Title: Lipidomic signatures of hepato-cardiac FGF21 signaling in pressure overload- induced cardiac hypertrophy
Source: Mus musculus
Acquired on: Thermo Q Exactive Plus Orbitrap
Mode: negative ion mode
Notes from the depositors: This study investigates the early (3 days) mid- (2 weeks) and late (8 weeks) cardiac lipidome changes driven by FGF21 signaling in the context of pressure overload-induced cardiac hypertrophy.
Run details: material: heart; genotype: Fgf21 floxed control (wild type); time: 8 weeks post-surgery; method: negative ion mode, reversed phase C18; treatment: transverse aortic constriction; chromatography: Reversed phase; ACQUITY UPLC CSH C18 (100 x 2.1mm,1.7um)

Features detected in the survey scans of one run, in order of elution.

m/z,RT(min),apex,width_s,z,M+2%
176.858,3.55,8.8e4,8,-,-
355.020,3.55,8.7e4,17,-,-
545.026,3.56,6.0e4,16,-,-
245.903,3.57,8.0e4,53,-,-
179.859,3.61,1.1e5,172,-,-
633.438,3.61,1.1e5,4,-,-
399.185,3.62,3.5e5,3,-,-
335.857,3.62,2.8e5,112,-,-
341.885,3.62,2.0e5,73,-,-
461.145,3.62,1.8e5,4,-,-
746.615,3.62,1.2e5,60,-,-
455.146,3.62,1.1e5,4,-,-
182.861,3.62,1.1e5,160,-,-
458.145,3.62,1.1e5,4,-,-
457.145,3.62,9.9e4,4,-,-
463.147,3.62,9.3e4,3,-,-
725.642,3.62,8.1e4,37,1,-
465.175,3.62,7.1e4,3,-,-
209.822,3.62,6.9e4,31,-,-
615.102,3.62,6.7e4,5,-,-
333.857,3.64,3.9e5,115,-,-
158.081,3.64,3.4e5,44,1,-
332.856,3.64,2.6e5,110,-,-
859.588,3.64,2.6e5,7,1,19
326.188,3.64,2.4e5,92,-,-
219.875,3.64,1.7e5,89,-,-
459.144,3.64,1.5e5,3,-,-
762.601,3.64,8.7e4,11,1,-
551.034,3.64,7.0e4,11,-,-
839.619,3.64,6.9e4,7,1,-
212.997,3.64,6.7e4,11,-,-
855.503,3.66,9.7e4,5,1,-
870.530,3.67,1.8e5,6,1,-
604.462,3.67,9.6e4,5,-,-
218.877,3.71,1.3e5,5,-,-
633.438,3.71,6.2e4,5,-,-
210.848,3.74,6.9e4,8,-,-
249.826,3.76,5.9e4,25,-,-
161.893,3.78,4.1e5,13,-,-
245.816,3.78,8.6e4,112,-,-
209.880,3.78,7.4e4,108,-,-
866.557,3.78,6.2e4,15,1,-
184.889,3.79,4.1e5,56,-,-
212.849,3.79,1.4e5,165,-,-
176.858,3.79,7.7e4,17,-,-
366.807,3.79,6.3e4,54,-,-
178.858,3.81,1.5e5,29,-,-
218.877,3.82,1.3e5,6,-,-
638.441,3.84,6.2e4,7,-,-
338.858,3.85,2.5e5,111,-,-
662.465,3.85,6.1e4,4,-,-
867.519,3.86,3.3e5,4,1,13
782.478,3.86,1.4e5,6,1,-
843.519,3.88,2.4e5,4,1,15
218.877,3.88,1.1e5,3,-,-
204.940,3.89,3.9e5,17,-,-
854.499,3.89,1.3e5,7,1,-
161.893,3.90,3.6e5,10,-,-
819.520,3.90,2.4e5,5,1,19
176.858,3.91,8.7e4,15,-,-
767.487,3.92,6.6e4,9,-,-
880.515,3.95,2.5e5,7,-,-
764.467,3.95,1.7e5,5,1,-
241.825,3.95,8.5e4,77,-,-
242.816,3.95,6.1e4,64,-,-
204.940,3.99,3.7e5,7,-,-
766.483,4.00,6.7e4,4,-,-
846.530,4.01,3.8e5,7,1,18
218.877,4.02,1.6e5,11,-,-
161.893,4.05,3.7e5,6,-,-
822.530,4.06,1.6e5,8,1,-
302.865,4.08,9.1e4,110,-,-
206.878,4.08,8.0e4,96,-,-
161.893,4.09,3.6e5,7,-,-
337.856,4.09,7.1e4,86,-,-
830.499,4.10,1.5e5,9,1,-
218.877,4.12,1.3e5,11,-,-
855.504,4.12,1.0e5,6,-,-
881.520,4.13,2.9e5,5,1,18
869.535,4.13,1.2e5,5,1,-
210.848,4.16,8.2e4,9,-,-
735.531,4.16,6.0e4,3,-,-
793.503,4.17,9.2e4,6,-,-
176.858,4.17,8.1e4,8,-,-
817.504,4.19,1.6e5,6,1,-
301.866,4.19,9.4e4,176,-,-
856.514,4.20,9.6e4,10,-,-
212.997,4.20,7.4e4,29,-,-
795.520,4.23,1.4e5,6,1,-
758.478,4.23,8.2e4,7,1,-
161.893,4.24,3.6e5,7,-,-
298.867,4.24,9.3e4,82,-,-
717.472,4.26,8.5e4,7,-,-
330.858,4.27,3.7e5,78,-,-
247.824,4.27,1.5e5,110,-,-
243.815,4.27,6.7e4,82,-,-
176.858,4.28,9.3e4,9,-,-
210.848,4.28,8.5e4,27,-,-
218.877,4.33,1.3e5,14,-,-
761.546,4.33,1.1e5,5,1,-
161.893,4.34,3.8e5,6,-,-
652.457,4.35,3.5e5,7,1,-
744.491,4.38,7.5e4,10,-,-
303.866,4.39,6.7e4,30,-,-
1071.492,4.40,7.0e4,5,1,-
399.010,4.40,6.1e4,17,-,-
369.000,4.42,6.2e4,24,-,-
933.423,4.43,1.2e5,6,1,-
204.989,4.43,9.6e4,11,-,-
215.845,4.43,9.5e4,20,-,-
938.594,4.43,9.1e4,7,1,-
243.953,4.43,8.3e4,32,-,-
884.419,4.43,7.3e4,4,1,-
230.988,4.43,7.0e4,11,-,-
1036.539,4.43,6.1e4,6,-,-
501.036,4.43,6.1e4,10,-,-
179.856,4.43,6.0e4,144,-,-
161.893,4.44,3.6e5,14,-,-
178.858,4.44,1.5e5,7,-,-
743.488,4.44,1.3e5,10,-,-
860.546,4.44,1.3e5,7,-,-
304.866,4.44,1.3e5,177,-,-
349.817,4.44,8.6e4,64,-,-
533.042,4.44,6.5e4,7,-,-
347.014,4.44,5.9e4,11,-,-
204.940,4.46,4.2e5,31,-,-
293.180,4.46,6.7e4,17,-,-
898.562,4.49,3.3e5,5,1,-
376.836,4.49,9.5e4,68,-,-
176.858,4.51,6.5e4,7,-,-
834.530,4.54,1.1e5,6,1,-
874.562,4.55,1.3e5,7,1,-
795.519,4.55,1.1e5,6,1,-
745.504,4.55,6.4e4,5,-,-
821.535,4.62,8.3e4,10,-,-
178.858,4.64,1.2e5,16,-,-
856.551,4.64,1.1e5,7,1,-
973.476,4.64,8.6e4,5,1,-
938.524,4.64,7.0e4,6,1,-
841.536,4.65,6.8e4,6,1,-
353.005,4.65,6.6e4,20,-,-
228.905,4.66,8.0e4,18,-,-
183.855,4.66,7.3e4,15,-,-
621.038,4.66,6.3e4,15,-,-
158.081,4.67,3.6e5,23,-,-
861.594,4.68,1.0e5,17,-,-
907.536,4.69,1.8e5,6,1,20
804.499,4.69,1.2e5,7,1,-
820.515,4.69,7.5e4,6,-,-
772.494,4.70,1.7e5,5,1,-
815.563,4.70,6.1e4,20,1,-
749.546,4.72,1.6e5,6,1,-
359.846,4.73,9.5e4,29,-,-
778.504,4.73,9.4e4,5,-,-
264.991,4.73,6.1e4,89,-,-
806.498,4.75,1.2e5,9,1,-
212.997,4.75,6.6e4,8,-,-
860.546,4.76,2.8e5,6,1,16
244.829,4.76,6.0e4,9,-,-
840.622,4.77,7.5e4,18,-,-
788.525,4.77,7.4e4,11,1,-
962.523,4.77,7.1e4,9,1,-
858.567,4.77,6.4e4,10,-,-
731.488,4.79,1.0e5,5,-,-
786.509,4.80,1.2e5,5,1,-
997.475,4.80,7.9e4,10,1,-
212.997,4.80,6.5e4,3,-,-
734.478,4.82,2.5e5,5,1,-
908.583,4.82,1.4e5,6,1,-
798.530,4.85,2.8e5,6,1,-
832.515,4.86,2.7e5,7,-,-
373.011,4.88,8.9e4,42,-,-
267.006,4.88,6.2e4,72,-,-
365.025,4.89,7.4e4,61,-,-
163.912,4.89,6.5e4,22,-,-
393.020,4.89,6.1e4,8,-,-
369.036,4.89,6.0e4,35,-,-
736.493,4.90,3.7e5,7,1,-
796.513,4.90,9.5e4,7,-,-
340.860,4.90,7.9e4,11,-,-
332.998,4.90,7.2e4,14,-,-
487.021,4.90,7.0e4,65,-,-
605.044,4.90,6.7e4,8,-,-
453.019,4.90,6.2e4,8,-,-
319.002,4.90,5.9e4,40,-,-
725.642,4.92,2.3e5,10,-,-
236.930,4.92,2.0e5,21,-,-
214.993,4.92,1.0e5,87,-,-
238.932,4.92,7.7e4,42,-,-
583.040,4.92,7.5e4,72,-,-
675.047,4.92,7.4e4,28,-,-
403.022,4.92,7.2e4,40,-,-
207.004,4.92,7.2e4,49,-,-
509.024,4.92,6.8e4,44,-,-
161.893,4.94,4.3e5,20,-,-
198.941,4.94,3.8e5,61,-,-
158.885,4.94,3.5e5,84,-,-
186.887,4.94,3.4e5,32,-,-
323.014,4.94,1.1e5,25,-,-
234.929,4.94,9.6e4,40,-,-
